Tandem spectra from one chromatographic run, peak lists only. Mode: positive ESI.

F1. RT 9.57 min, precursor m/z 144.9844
1. 144.988: 28
2. 132.962: 5
3. 131.967: 21
4. 121.994: 5
5. 121.966: 100

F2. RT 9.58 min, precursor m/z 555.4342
1. 555.428: 100
2. 553.842: 37
3. 553.349: 62
4. 552.362: 20
5. 537.431: 18
6. 331.278: 19
7. 237.218: 28
8. 220.896: 19
9. 124.084: 33
10. 87.046: 25

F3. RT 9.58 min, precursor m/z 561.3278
1. 561.321: 100
2. 559.518: 17
3. 559.446: 7
4. 559.382: 76
5. 559.307: 7
6. 515.312: 6
7. 310.307: 11
8. 282.275: 17
9. 281.295: 6
10. 124.086: 12

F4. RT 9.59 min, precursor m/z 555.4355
1. 555.441: 100
2. 553.849: 11
3. 553.287: 18
4. 552.358: 13
5. 371.101: 14
6. 290.823: 9
7. 124.091: 11
8. 117.089: 10
9. 99.082: 14
10. 87.044: 27

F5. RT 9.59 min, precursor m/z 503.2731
1. 501.348: 100
2. 463.189: 67
3. 459.281: 56
4. 457.285: 77
5. 413.208: 56
6. 412.103: 50
7. 289.107: 46
8. 200.096: 62
9. 199.063: 44
10. 89.062: 44

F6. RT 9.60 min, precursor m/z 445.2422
1. 445.239: 100
2. 443.334: 66
3. 443.289: 26
4. 441.746: 5
5. 404.982: 5
6. 399.241: 18
7. 359.015: 5
8. 255.161: 7
9. 186.100: 6
10. 166.066: 7

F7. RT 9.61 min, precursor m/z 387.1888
1. 385.290: 43
2. 385.255: 100
3. 342.180: 11
4. 341.188: 33
5. 283.267: 11
6. 269.140: 11
7. 232.987: 13
8. 133.090: 13
9. 121.103: 16
10. 90.972: 15

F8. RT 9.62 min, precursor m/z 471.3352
1. 471.328: 100
2. 469.415: 9
3. 469.343: 8
4. 468.418: 5
5. 468.393: 5
6. 468.349: 6
7. 411.178: 7
8. 411.031: 5
9. 386.994: 6
10. 251.220: 8

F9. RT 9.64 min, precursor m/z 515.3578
1. 515.362: 100
2. 512.391: 8
3. 469.312: 9
4. 283.260: 10
5. 256.262: 9
6. 228.211: 7
7. 170.971: 8
8. 98.983: 6
9. 84.046: 9
10. 81.072: 6

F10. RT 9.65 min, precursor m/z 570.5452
1. 570.550: 100
2. 553.537: 14
3. 552.529: 51
4. 535.530: 11
5. 534.528: 28
6. 327.336: 10
7. 310.311: 15
8. 254.285: 11
9. 205.139: 12
10. 201.126: 10

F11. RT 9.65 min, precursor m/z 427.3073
1. 427.303: 100
2. 378.982: 6
3. 319.286: 6
4. 302.953: 5
5. 190.902: 5
6. 189.169: 7
7. 184.890: 5
8. 167.203: 7
9. 165.094: 5
10. 90.978: 9

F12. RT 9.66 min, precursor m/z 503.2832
1. 503.282: 100
2. 501.382: 7
3. 501.338: 12
4. 459.819: 11
5. 457.253: 9
6. 399.236: 9
7. 336.985: 10
8. 263.128: 8
9. 194.155: 7
10. 117.091: 10

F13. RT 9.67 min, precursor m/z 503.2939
1. 501.374: 100
2. 501.322: 47
3. 457.282: 91
4. 434.694: 30
5. 401.249: 29
6. 286.817: 26
7. 253.252: 25
8. 188.105: 25
9. 175.953: 29
10. 155.013: 31

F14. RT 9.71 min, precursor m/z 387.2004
1. 387.197: 100
2. 385.262: 31
3. 385.216: 8
4. 384.288: 9
5. 345.211: 7
6. 341.193: 21
7. 301.266: 7
8. 177.110: 7
9. 131.065: 6
10. 90.978: 6

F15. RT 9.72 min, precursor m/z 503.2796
1. 503.281: 100
2. 501.384: 9
3. 501.341: 15
4. 460.013: 5
5. 458.277: 11
6. 457.280: 7
7. 400.231: 5
8. 298.994: 5
9. 287.127: 5
10. 175.122: 5

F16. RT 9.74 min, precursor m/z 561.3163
1. 561.323: 76
2. 559.520: 22
3. 559.381: 100
4. 515.320: 7
5. 457.280: 8
6. 411.257: 4
7. 310.309: 14
8. 282.277: 12
9. 124.084: 5
10. 90.975: 5

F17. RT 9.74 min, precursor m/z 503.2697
1. 501.409: 22
2. 501.369: 100
3. 501.310: 29
4. 485.355: 24
5. 459.275: 18
6. 457.283: 73
7. 351.333: 24
8. 338.126: 28
9. 278.195: 20
10. 248.975: 19

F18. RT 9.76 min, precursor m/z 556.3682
1. 554.432: 100
2. 553.846: 74
3. 553.357: 75
4. 510.420: 55
5. 369.244: 56
6. 356.072: 51
7. 224.064: 54
8. 215.142: 54
9. 140.069: 58
10. 123.123: 45

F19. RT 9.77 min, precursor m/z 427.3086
1. 427.306: 100
2. 351.814: 5
3. 326.311: 4
4. 254.884: 7
5. 239.152: 6
6. 220.133: 5
7. 193.124: 5
8. 190.900: 4
9. 99.084: 5
10. 90.978: 9

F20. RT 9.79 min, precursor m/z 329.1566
1. 329.159: 100
2. 327.140: 6
3. 239.149: 7
4. 235.099: 6
5. 215.130: 7
6. 204.989: 6
7. 191.906: 8
8. 96.090: 6
9. 82.944: 10
10. 80.950: 6

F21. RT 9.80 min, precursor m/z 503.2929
1. 501.362: 33
2. 501.327: 34
3. 459.293: 25
4. 457.279: 100
5. 399.244: 49
6. 269.049: 32
7. 155.106: 31
8. 148.935: 24
9. 99.046: 23
10. 98.983: 28

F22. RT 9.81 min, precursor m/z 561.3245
1. 561.324: 100
2. 559.518: 34
3. 559.381: 96
4. 533.630: 8
5. 516.334: 8
6. 479.319: 8
7. 310.313: 20
8. 299.307: 9
9. 267.268: 7
10. 124.087: 13

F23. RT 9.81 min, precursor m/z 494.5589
1. 494.566: 100
2. 492.653: 6
3. 491.429: 6
4. 457.348: 12
5. 311.182: 7
6. 311.135: 7
7. 281.844: 6
8. 130.075: 7
9. 98.984: 22
10. 87.045: 12

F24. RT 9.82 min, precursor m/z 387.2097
1. 385.294: 62
2. 385.252: 100
3. 342.194: 9
4. 341.194: 47
5. 282.000: 14
6. 216.899: 8

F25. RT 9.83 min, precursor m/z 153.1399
1. 153.140: 100
2. 135.067: 7
3. 125.108: 6
4. 124.084: 9

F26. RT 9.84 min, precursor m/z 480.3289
1. 480.324: 100
2. 478.288: 9
3. 410.128: 9
4. 344.866: 9
5. 311.141: 18
6. 155.140: 8
7. 142.946: 10
8. 124.940: 23
9. 116.994: 8
10. 98.986: 42

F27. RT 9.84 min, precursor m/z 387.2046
1. 387.201: 100
2. 385.464: 3
3. 385.342: 5
4. 385.256: 15
5. 341.197: 15
6. 296.337: 5
7. 284.163: 5
8. 219.058: 5

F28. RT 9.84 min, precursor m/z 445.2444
1. 445.243: 100
2. 443.338: 21
3. 443.299: 12
4. 399.228: 11
5. 357.167: 3
6. 333.112: 4
7. 299.181: 6
8. 263.184: 5
9. 261.011: 4
10. 107.967: 9

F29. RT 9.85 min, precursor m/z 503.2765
1. 503.284: 100
2. 501.380: 10
3. 501.341: 10
4. 501.285: 5
5. 500.733: 4
6. 457.274: 19
7. 443.316: 4
8. 437.196: 4
9. 127.070: 5
10. 123.043: 4

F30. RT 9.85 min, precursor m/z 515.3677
1. 513.191: 70
2. 479.318: 72
3. 474.177: 54
4. 469.306: 100
5. 327.206: 61
6. 274.272: 57
7. 226.950: 63
8. 171.124: 93
9. 133.089: 78
10. 98.993: 57

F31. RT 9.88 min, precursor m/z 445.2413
1. 445.241: 100
2. 443.333: 24
3. 443.302: 18
4. 425.202: 4
5. 399.231: 7
6. 341.193: 12
7. 271.144: 3
8. 257.162: 3
9. 135.093: 4
10. 107.964: 4

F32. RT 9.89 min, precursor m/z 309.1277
1. 307.174: 77
2. 297.298: 67
3. 292.136: 53
4. 268.302: 87
5. 236.200: 100
6. 190.901: 100
7. 157.045: 67

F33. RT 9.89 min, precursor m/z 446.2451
1. 446.247: 100
2. 444.288: 26
3. 443.333: 65
4. 399.231: 40
5. 342.191: 32
6. 341.197: 45
7. 301.218: 25
8. 199.075: 23
9. 95.087: 24
10. 90.975: 24

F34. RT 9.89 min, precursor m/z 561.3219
1. 561.323: 100
2. 559.516: 32
3. 559.378: 63
4. 558.399: 5
5. 516.318: 8
6. 515.322: 4
7. 283.285: 7
8. 282.272: 9
9. 163.005: 5
10. 124.087: 13

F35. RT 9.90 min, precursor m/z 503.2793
1. 503.281: 100
2. 501.359: 10
3. 501.284: 7
4. 460.994: 5
5. 457.282: 36
6. 437.211: 8
7. 358.185: 5
8. 215.118: 4
9. 209.072: 5
10. 150.926: 5

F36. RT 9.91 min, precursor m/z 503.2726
1. 501.342: 100
2. 501.205: 23
3. 500.409: 26
4. 500.372: 22
5. 487.299: 29
6. 458.280: 55
7. 457.281: 52
8. 436.969: 21
9. 383.009: 28
10. 168.079: 21

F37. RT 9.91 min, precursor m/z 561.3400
1. 559.518: 69
2. 559.381: 100
3. 558.387: 9
4. 479.316: 12
5. 390.993: 8
6. 345.200: 8
7. 310.311: 14
8. 239.022: 8
9. 227.958: 9
10. 226.951: 7

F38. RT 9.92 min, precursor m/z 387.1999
1. 387.204: 100
2. 385.288: 29
3. 343.148: 7
4. 342.196: 6
5. 341.198: 16
6. 283.152: 4
7. 236.032: 4
8. 221.095: 5
9. 175.029: 4
10. 80.950: 3

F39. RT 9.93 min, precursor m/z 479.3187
1. 479.322: 100
2. 435.365: 7
3. 329.148: 4
4. 311.137: 3
5. 268.177: 4
6. 267.170: 5
7. 133.083: 3
8. 124.936: 7
9. 100.986: 3
10. 98.985: 24

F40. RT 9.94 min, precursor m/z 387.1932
1. 387.198: 100
2. 385.313: 6
3. 385.256: 34
4. 385.181: 6
5. 341.193: 17
6. 327.210: 3
7. 304.982: 4
8. 283.156: 6
9. 143.087: 4
10. 102.951: 4

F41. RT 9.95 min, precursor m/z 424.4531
1. 424.455: 100
2. 422.228: 6
3. 379.318: 6
4. 304.157: 7
5. 223.114: 6
6. 208.865: 7
7. 200.199: 7
8. 190.901: 6
9. 171.142: 6
10. 118.093: 7

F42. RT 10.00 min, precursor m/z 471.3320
1. 471.330: 100
2. 431.002: 4
3. 428.965: 3
4. 412.260: 4
5. 407.235: 3
6. 337.123: 3
7. 327.228: 4
8. 327.098: 4
9. 305.937: 3
10. 181.950: 4

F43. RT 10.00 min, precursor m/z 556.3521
1. 554.847: 39
2. 554.426: 87
3. 554.362: 50
4. 553.844: 42
5. 553.351: 100
6. 553.289: 27
7. 355.208: 30
8. 353.986: 33
9. 206.146: 31
10. 203.126: 41

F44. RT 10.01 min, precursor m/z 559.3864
1. 559.383: 100
2. 556.421: 6
3. 515.322: 5
4. 457.279: 5
5. 319.133: 4
6. 295.164: 5
7. 175.136: 4
8. 116.991: 4
9. 87.044: 13
10. 86.106: 5

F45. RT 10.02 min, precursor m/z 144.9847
1. 144.982: 29
2. 131.962: 14
3. 123.961: 4
4. 121.966: 100

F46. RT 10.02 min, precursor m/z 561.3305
1. 561.324: 100
2. 559.521: 34
3. 559.471: 14
4. 559.378: 78
5. 556.001: 7
6. 523.034: 6
7. 515.319: 13
8. 457.274: 6
9. 310.309: 9
10. 139.072: 6

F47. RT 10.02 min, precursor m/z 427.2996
1. 425.287: 98
2. 425.113: 71
3. 358.953: 56
4. 353.093: 61
5. 336.333: 73
6. 327.153: 68
7. 190.893: 59
8. 184.890: 90
9. 167.055: 56
10. 132.987: 100

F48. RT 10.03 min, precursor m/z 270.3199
1. 254.254: 36
2. 243.090: 47
3. 226.257: 33
4. 134.998: 100
5. 132.990: 41
6. 99.115: 40

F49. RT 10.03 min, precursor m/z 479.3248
1. 479.322: 100
2. 477.215: 4
3. 436.364: 3
4. 434.963: 3
5. 422.137: 3
6. 378.074: 3
7. 311.140: 24
8. 311.076: 2
9. 124.938: 11
10. 98.985: 15

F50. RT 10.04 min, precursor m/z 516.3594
1. 516.360: 100
2. 513.304: 12
3. 479.326: 21
4. 395.226: 15
5. 347.951: 12
6. 336.180: 11
7. 284.265: 14
8. 281.103: 13
9. 176.968: 11
10. 101.056: 10

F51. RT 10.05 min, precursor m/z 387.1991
1. 387.196: 100
2. 385.295: 12
3. 385.257: 20
4. 385.220: 3
5. 384.280: 3
6. 367.023: 4
7. 344.987: 4
8. 341.190: 4
9. 284.145: 3
10. 241.094: 3

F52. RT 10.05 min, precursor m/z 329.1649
1. 327.184: 46
2. 326.376: 29
3. 310.315: 28
4. 283.149: 100
5. 270.101: 29
6. 207.059: 32
7. 191.901: 37
8. 158.958: 84
9. 90.979: 35
10. 82.947: 43

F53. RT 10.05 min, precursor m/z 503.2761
1. 503.283: 100
2. 501.417: 6
3. 501.372: 22
4. 501.332: 10
5. 458.292: 10
6. 458.262: 13
7. 457.277: 26
8. 437.186: 6
9. 339.205: 7
10. 82.945: 6

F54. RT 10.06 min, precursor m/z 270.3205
1. 252.113: 59
2. 250.976: 66
3. 224.979: 97
4. 127.149: 100

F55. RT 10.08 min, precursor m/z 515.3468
1. 515.354: 100
2. 513.392: 8
3. 513.339: 5
4. 512.507: 6
5. 499.307: 5
6. 445.006: 5
7. 439.339: 6
8. 401.026: 7
9. 283.267: 8
10. 226.955: 5

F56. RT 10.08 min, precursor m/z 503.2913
1. 503.285: 100
2. 501.521: 6
3. 501.394: 5
4. 501.348: 8
5. 501.086: 4
6. 458.286: 8
7. 457.283: 16
8. 411.487: 5
9. 189.113: 5
10. 98.985: 4

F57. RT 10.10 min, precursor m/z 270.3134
1. 230.138: 100
2. 209.187: 83
3. 153.052: 97
4. 85.101: 63

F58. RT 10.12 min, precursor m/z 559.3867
1. 559.381: 100
2. 557.504: 11
3. 557.381: 8
4. 556.389: 13
5. 516.309: 9
6. 515.313: 13
7. 411.278: 8
8. 396.244: 10
9. 124.089: 13
10. 87.042: 10

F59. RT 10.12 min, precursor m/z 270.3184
1. 270.316: 100
2. 269.198: 11
3. 269.133: 9

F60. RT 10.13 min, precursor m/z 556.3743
1. 554.417: 100
2. 554.375: 97
3. 553.848: 79
4. 510.410: 53
5. 469.316: 44
6. 295.153: 47
7. 276.171: 50
8. 223.062: 43
9. 124.090: 44
10. 89.062: 73

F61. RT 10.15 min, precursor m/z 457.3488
1. 457.343: 100
2. 455.346: 18
3. 454.379: 8
4. 436.393: 10
5. 420.000: 9
6. 402.685: 12
7. 289.154: 11
8. 283.262: 10
9. 281.144: 10
10. 140.069: 8

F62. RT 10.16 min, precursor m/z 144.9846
1. 144.983: 29
2. 131.962: 19
3. 123.964: 5
4. 122.969: 5
5. 121.966: 100

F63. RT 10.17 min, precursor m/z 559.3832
1. 559.384: 100
2. 557.366: 5
3. 539.417: 4
4. 515.320: 13
5. 394.941: 4
6. 220.982: 5
7. 172.103: 5
8. 133.088: 6
9. 89.061: 4
10. 88.048: 4

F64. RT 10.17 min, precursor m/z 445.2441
1. 445.241: 100
2. 443.332: 9
3. 443.293: 26
4. 443.198: 6
5. 399.235: 20
6. 383.291: 6
7. 325.252: 6
8. 273.976: 6
9. 218.930: 5
10. 117.054: 5

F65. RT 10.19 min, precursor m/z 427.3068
1. 427.301: 100
2. 425.376: 5
3. 425.285: 5
4. 425.169: 3
5. 284.132: 3
6. 258.952: 4
7. 232.110: 4
8. 230.056: 3
9. 200.948: 3
10. 86.106: 5

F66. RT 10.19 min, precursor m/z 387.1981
1. 387.200: 100
2. 385.293: 30
3. 385.256: 18
4. 341.195: 6
5. 313.179: 5
6. 295.188: 4
7. 283.153: 6
8. 266.158: 5
9. 255.167: 4
10. 164.146: 5

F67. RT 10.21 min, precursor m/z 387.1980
1. 387.200: 100
2. 385.294: 13
3. 385.253: 20
4. 385.186: 8
5. 341.199: 11
6. 324.320: 3
7. 179.131: 4
8. 167.067: 4
9. 122.082: 4
10. 83.088: 4

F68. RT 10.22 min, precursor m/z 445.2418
1. 445.242: 100
2. 443.397: 6
3. 443.346: 6
4. 443.299: 14
5. 442.319: 8
6. 399.238: 15
7. 342.771: 6
8. 341.196: 10
9. 341.153: 9
10. 227.933: 7

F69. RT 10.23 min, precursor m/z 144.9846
1. 144.983: 28
2. 131.962: 12
3. 123.963: 5
4. 121.967: 100

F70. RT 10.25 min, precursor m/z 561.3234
1. 561.327: 100
2. 559.518: 46
3. 559.381: 97
4. 554.725: 7
5. 458.277: 12
6. 457.285: 6
7. 327.330: 8
8. 282.289: 10
9. 226.966: 6
10. 119.089: 6

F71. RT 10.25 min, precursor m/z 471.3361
1. 471.334: 100
2. 469.397: 9
3. 469.313: 12
4. 469.205: 8
5. 468.376: 6
6. 402.011: 7
7. 267.180: 6
8. 259.122: 6
9. 173.099: 5
10. 136.121: 5

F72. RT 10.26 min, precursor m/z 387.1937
1. 385.254: 100
2. 384.740: 16
3. 342.203: 17
4. 341.195: 83
5. 327.201: 29
6. 283.150: 20
7. 133.089: 24
8. 131.069: 20

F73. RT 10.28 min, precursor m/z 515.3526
1. 515.357: 100
2. 513.382: 7
3. 512.513: 8
4. 474.979: 7
5. 472.313: 5
6. 469.358: 5
7. 449.000: 6
8. 256.264: 12
9. 140.144: 5
10. 132.986: 6

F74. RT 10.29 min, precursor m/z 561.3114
1. 559.516: 42
2. 559.383: 100
3. 559.245: 6
4. 558.401: 6
5. 520.958: 6
6. 516.316: 8
7. 515.311: 7
8. 510.499: 6
9. 479.327: 9
10. 310.280: 5

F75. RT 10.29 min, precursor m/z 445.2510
1. 443.329: 100
2. 424.993: 18
3. 400.237: 18
4. 400.214: 21
5. 399.240: 40
6. 399.214: 29
7. 342.194: 16
8. 319.195: 16
9. 296.198: 17
10. 237.144: 15

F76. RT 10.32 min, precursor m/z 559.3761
1. 559.379: 100
2. 557.419: 7
3. 556.402: 18
4. 556.362: 15
5. 516.240: 9
6. 515.334: 19
7. 513.304: 7
8. 327.157: 7
9. 88.050: 7
10. 87.045: 13

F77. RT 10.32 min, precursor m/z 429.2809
1. 429.282: 43
2. 427.302: 100
3. 427.255: 15
4. 294.932: 7
5. 262.937: 8
6. 226.950: 8
7. 158.968: 11
8. 135.084: 9
9. 113.068: 13
10. 95.086: 8

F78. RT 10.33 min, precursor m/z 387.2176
1. 385.291: 64
2. 385.258: 39
3. 342.209: 19
4. 341.194: 100
5. 339.345: 15
6. 251.009: 15
7. 237.139: 15
8. 174.134: 14
9. 107.969: 16
10. 87.045: 15

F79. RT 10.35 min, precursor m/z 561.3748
1. 559.515: 30
2. 559.381: 100
3. 559.326: 8
4. 559.056: 5
5. 516.331: 12
6. 515.326: 9
7. 394.679: 5
8. 221.102: 6
9. 124.088: 8
10. 81.032: 5

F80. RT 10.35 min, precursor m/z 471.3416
1. 468.522: 44
2. 468.366: 58
3. 450.281: 51
4. 430.971: 44
5. 356.243: 100
6. 337.241: 47
7. 325.131: 47
8. 288.169: 36
9. 249.104: 58
10. 205.038: 33

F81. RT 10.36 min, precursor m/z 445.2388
1. 445.242: 100
2. 443.333: 15
3. 443.305: 14
4. 412.364: 2
5. 403.164: 2
6. 400.239: 2
7. 399.242: 6
8. 341.195: 5
9. 165.067: 2
10. 107.967: 2

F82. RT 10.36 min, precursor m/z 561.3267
1. 561.330: 100
2. 559.518: 29
3. 559.457: 6
4. 559.384: 65
5. 559.297: 5
6. 517.008: 5
7. 515.305: 7
8. 458.282: 5
9. 387.181: 5
10. 270.139: 5

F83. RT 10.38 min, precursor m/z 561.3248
1. 561.324: 100
2. 559.518: 63
3. 559.381: 80
4. 559.276: 7
5. 516.328: 9
6. 515.318: 8
7. 457.271: 4
8. 405.951: 4
9. 282.275: 7
10. 90.981: 5

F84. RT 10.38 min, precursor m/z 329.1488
1. 327.217: 100
2. 291.155: 63
3. 283.163: 85
4. 261.075: 40
5. 240.980: 69
6. 207.125: 58
7. 204.991: 71
8. 123.120: 44
9. 90.978: 77

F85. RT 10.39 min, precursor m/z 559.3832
1. 559.379: 100
2. 539.321: 6
3. 521.255: 8
4. 515.319: 6
5. 457.271: 10
6. 309.190: 6
7. 285.137: 6
8. 163.098: 8
9. 157.123: 8
10. 87.044: 30

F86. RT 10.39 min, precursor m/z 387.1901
1. 385.251: 100
2. 384.303: 13
3. 341.191: 70
4. 334.255: 13
5. 284.153: 13
6. 283.149: 42
7. 216.918: 17
8. 200.992: 13
9. 179.144: 19
10. 80.947: 17

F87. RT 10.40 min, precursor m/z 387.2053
1. 385.260: 100
2. 384.452: 13
3. 341.190: 55
4. 340.343: 13
5. 317.174: 14
6. 305.156: 16
7. 301.148: 13
8. 216.925: 11
9. 121.101: 16
10. 90.978: 27

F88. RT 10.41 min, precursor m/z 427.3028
1. 427.303: 100
2. 425.110: 6
3. 422.675: 6
4. 402.989: 7
5. 385.181: 5
6. 344.117: 6
7. 300.961: 5
8. 258.905: 6
9. 170.034: 5
10. 90.979: 18

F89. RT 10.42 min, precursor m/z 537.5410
1. 497.328: 12
2. 479.335: 10
3. 324.900: 10
4. 300.312: 15
5. 299.308: 16
6. 283.281: 40
7. 282.280: 100
8. 281.300: 12
9. 254.230: 10
10. 133.085: 11

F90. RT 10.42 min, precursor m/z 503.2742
1. 501.372: 100
2. 500.368: 66
3. 470.058: 50
4. 458.158: 48
5. 457.272: 98
6. 444.471: 50
7. 439.186: 57
8. 432.155: 50
9. 301.004: 55
10. 181.165: 50

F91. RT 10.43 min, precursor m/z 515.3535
1. 515.357: 100
2. 513.391: 5
3. 512.475: 6
4. 512.236: 6
5. 475.990: 4
6. 469.309: 5
7. 469.111: 5
8. 411.270: 5
9. 107.965: 4
10. 98.987: 5

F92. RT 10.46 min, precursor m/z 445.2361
1. 445.241: 100
2. 443.333: 5
3. 443.296: 5
4. 404.997: 5
5. 399.238: 16
6. 378.984: 6
7. 375.097: 7
8. 204.983: 4
9. 187.127: 5
10. 107.969: 4

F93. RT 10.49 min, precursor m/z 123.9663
1. 123.963: 100
2. 116.967: 13
3. 83.061: 8

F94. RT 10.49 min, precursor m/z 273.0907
1. 271.314: 48
2. 255.250: 64
3. 254.253: 88
4. 230.143: 76
5. 228.127: 79
6. 118.973: 100

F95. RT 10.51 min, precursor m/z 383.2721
1. 381.340: 50
2. 381.274: 71
3. 381.180: 88
4. 381.115: 52
5. 343.140: 48
6. 331.260: 54
7. 203.128: 85
8. 191.115: 46
9. 118.095: 54
10. 87.044: 100

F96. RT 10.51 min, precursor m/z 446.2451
1. 446.247: 100
2. 444.303: 67
3. 443.330: 36
4. 443.302: 27
5. 399.237: 42
6. 384.951: 18
7. 364.976: 20
8. 341.205: 20
9. 312.302: 17
10. 287.807: 23

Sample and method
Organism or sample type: Homo sapiens
Instrument: maXis
Study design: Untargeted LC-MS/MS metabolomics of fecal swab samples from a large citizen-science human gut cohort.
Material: feces
Extract: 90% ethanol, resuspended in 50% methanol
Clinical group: healthy
Dataset: AmericanGut3K dataset
MassIVE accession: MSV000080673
